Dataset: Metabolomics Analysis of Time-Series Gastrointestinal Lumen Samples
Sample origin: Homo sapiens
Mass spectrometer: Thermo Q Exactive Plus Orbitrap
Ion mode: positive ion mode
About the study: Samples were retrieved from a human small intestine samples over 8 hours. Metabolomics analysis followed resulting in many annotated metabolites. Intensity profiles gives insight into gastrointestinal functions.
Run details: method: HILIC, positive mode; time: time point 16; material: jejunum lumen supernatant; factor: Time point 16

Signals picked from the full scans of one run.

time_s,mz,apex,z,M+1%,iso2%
334,498.290,1.6e6,1,33,-
334,546.356,1.5e6,1,34,-
334,515.317,1.1e6,1,21,-
334,480.279,9.1e5,1,28,-
334,102.128,7.0e5,-,-,-
334,400.282,6.4e5,-,-,-
334,462.268,4.1e5,-,-,-
334,741.780,8.1e5,-,-,-
334,130.587,3.1e5,-,-,-
335,430.296,2.0e6,1,30,-
335,207.059,8.2e5,-,-,-
335,542.325,8.2e5,-,-,-
335,416.302,7.9e5,1,27,-
335,556.332,3.6e5,1,39,-
335,613.386,2.9e5,-,-,-
335,114.066,2.8e5,-,-,-
335,137.071,6.1e5,-,-,-
335,127.587,4.3e5,-,-,-
336,468.310,9.9e5,-,-,-
336,174.149,8.7e5,1,15,-
336,233.150,6.4e5,-,-,-
336,381.312,5.0e5,-,-,-
336,219.134,4.4e5,-,-,-
336,538.321,3.1e5,1,40,-
336,195.113,2.8e5,-,-,-
336,573.358,1.2e6,1,39,-
336,508.341,4.8e5,-,-,-
336,492.317,3.1e5,-,-,-
336,61.040,2.8e5,-,-,-
337,104.107,1.5e6,-,-,-
337,184.074,7.8e5,-,-,-
337,214.148,5.7e5,-,-,-
337,554.394,2.4e6,1,30,-
337,124.086,2.2e6,-,-,-
337,194.118,1.7e6,1,23,-
337,402.286,1.4e6,1,24,-
337,88.112,1.1e6,-,-,-
337,496.137,1.0e6,-,-,-
337,124.334,9.6e5,-,-,-
337,508.376,5.9e5,1,40,-
337,124.336,5.6e5,-,-,-
337,125.000,5.6e5,-,-,-
337,124.087,4.7e5,-,-,-
337,86.097,3.2e5,-,-,-
337,98.984,3.1e5,-,-,-
338,358.271,2.2e6,1,24,-
338,480.309,1.2e6,-,-,-
338,503.317,1.1e6,-,-,-
338,146.981,7.5e5,-,-,-
338,746.397,5.7e5,1,47,-
338,308.296,2.8e5,-,-,-
338,118.065,2.4e6,-,-,-
338,247.118,1.1e6,-,-,-
338,436.198,8.0e5,1,33,-
339,773.305,1.7e6,1,48,16
339,515.316,1.1e6,1,39,-
339,713.283,8.6e5,1,42,-
339,141.001,2.4e6,-,-,-
339,63.929,1.9e6,-,-,-
339,77.039,1.6e6,1,8,-
339,63.930,8.1e5,-,-,-
339,64.040,5.8e5,-,-,-
339,616.400,5.8e5,-,-,-
339,580.329,4.7e5,1,25,-
339,143.844,4.0e5,-,-,-
339,62.037,3.1e5,-,-,-
339,250.112,2.9e5,-,-,-
339,60.036,2.9e5,-,-,-
339,60.045,1.1e6,-,-,-
339,578.373,1.0e6,1,19,-
339,76.076,6.5e5,-,-,-
339,143.841,6.5e5,-,-,-
339,135.102,6.0e5,-,-,-
339,169.258,5.9e5,-,-,-
339,66.116,5.3e5,-,-,-
339,462.268,5.1e5,1,35,-
339,498.290,4.6e5,1,42,-
339,602.385,4.2e5,-,-,-
339,324.290,3.7e5,-,-,-
339,400.322,3.4e5,1,40,-
339,480.333,2.9e5,-,-,-
340,102.128,1.1e6,-,-,-
340,482.361,9.8e5,1,31,-
340,463.234,4.8e5,-,-,-
340,84.126,3.6e5,-,-,-
340,68.130,3.5e5,-,-,-
340,418.333,3.0e5,1,31,-
340,164.038,2.9e5,-,-,-
340,523.352,1.4e6,1,26,-
340,201.103,1.3e6,1,14,-
340,466.317,6.7e5,1,29,-
340,481.311,6.4e5,-,-,-
340,181.073,5.9e5,-,-,-
340,470.266,3.8e5,-,-,-
341,199.083,1.4e6,1,8,-
341,355.264,4.2e5,-,-,-
341,92.037,3.6e5,-,-,-
341,210.113,3.3e5,-,-,-
341,326.039,3.0e5,-,-,-
341,495.381,1.0e6,-,-,-
341,160.201,6.7e5,-,-,-
341,180.088,3.2e5,-,-,-
341,377.281,3.0e5,-,-,-
342,312.131,1.9e6,1,13,2
342,74.097,1.6e6,-,-,-
342,120.081,6.6e5,-,-,-
342,374.255,6.5e5,1,21,-
342,476.278,6.3e5,-,-,-
342,175.108,5.5e5,-,-,-
342,118.086,5.2e5,-,-,-
342,384.151,4.6e5,1,20,-
342,214.030,3.6e5,-,-,-
342,412.182,3.6e5,-,-,-
342,61.040,3.5e5,-,-,-
342,182.082,2.9e5,-,-,-
342,247.145,1.3e6,1,15,-
342,548.344,1.2e6,1,28,-
342,728.486,3.2e5,-,-,-
342,292.155,3.2e5,-,-,-
342,337.224,3.0e5,-,-,-
343,288.124,1.2e6,1,17,-
343,574.361,7.9e5,-,-,-
343,546.329,5.8e5,1,36,-
343,404.302,2.9e5,-,-,-
343,500.359,2.6e5,-,-,-
344,538.321,1.2e6,-,-,-
344,60.045,1.1e6,-,-,-
344,139.025,1.0e6,-,-,-
344,601.390,6.7e5,1,32,-
344,578.314,5.6e5,1,32,-
344,156.052,5.2e5,-,-,-
344,573.358,5.1e5,-,-,-
344,113.046,2.7e5,-,-,-
345,509.360,2.6e6,1,32,5
345,245.060,9.0e5,1,12,-
345,468.250,6.1e5,1,29,-
345,418.263,5.0e5,1,19,-
345,330.228,3.1e5,-,-,-
345,352.161,2.7e5,-,-,-
345,196.097,1.5e6,1,10,-
345,154.087,1.3e6,1,11,-
345,102.128,1.1e6,1,8,-
345,204.087,6.4e5,1,10,-
345,596.381,4.2e5,-,-,-
345,486.284,3.9e5,-,-,-
345,290.118,3.8e5,-,-,-
345,270.156,3.5e5,-,-,-
346,539.324,1.7e6,1,32,7
346,531.312,1.4e6,1,32,-
346,401.338,5.8e5,1,26,-
346,298.187,5.7e5,-,-,-
346,508.340,5.7e5,-,-,-
346,151.097,3.2e5,-,-,-
346,253.129,2.7e5,-,-,-
346,528.300,2.6e6,1,31,-
346,446.291,9.3e5,1,29,-
346,522.355,6.1e5,1,37,-
346,590.355,3.5e5,1,37,-
347,462.323,2.1e6,1,23,-
347,480.333,1.7e6,-,-,-
347,742.466,1.1e6,1,47,12
347,498.261,9.0e5,1,31,-
347,337.224,6.4e5,-,-,-
347,728.486,5.2e5,1,49,-
347,222.113,4.7e5,-,-,-
347,278.162,3.2e5,-,-,-
347,166.087,3.1e5,-,-,-
347,480.280,2.8e5,-,-,-
347,352.188,3.4e5,-,-,-
347,525.392,3.0e5,-,-,-
347,529.331,2.8e5,-,-,-
348,243.135,4.4e5,-,-,-
348,627.388,1.2e6,1,28,9
349,483.326,1.5e6,1,31,-
349,484.310,1.1e6,1,28,-
349,579.278,1.0e6,1,31,-
349,90.092,9.7e5,-,-,-
349,430.296,5.0e5,1,38,-
349,238.108,4.9e5,-,-,-
349,214.075,4.2e5,-,-,-
349,120.066,3.3e5,-,-,-
349,511.376,2.6e5,1,32,-
350,271.130,2.2e6,1,12,-
350,312.130,9.3e5,1,14,-
350,165.103,8.7e5,1,11,-
350,520.352,3.2e5,1,30,-
350,566.225,2.8e5,-,-,-
350,74.097,1.8e6,-,-,-
350,399.323,4.6e5,1,25,-
350,340.161,4.5e5,-,-,-
351,702.420,1.3e6,1,44,11
351,546.256,4.8e5,1,28,-
351,533.346,4.5e5,1,34,-
351,497.275,3.2e5,-,-,-
351,171.150,3.1e5,-,-,-
351,528.319,1.9e6,1,30,5
351,214.148,5.9e5,1,12,-
351,208.097,5.6e5,1,17,-
351,220.120,3.8e5,-,-,-
352,468.251,2.1e6,1,29,-
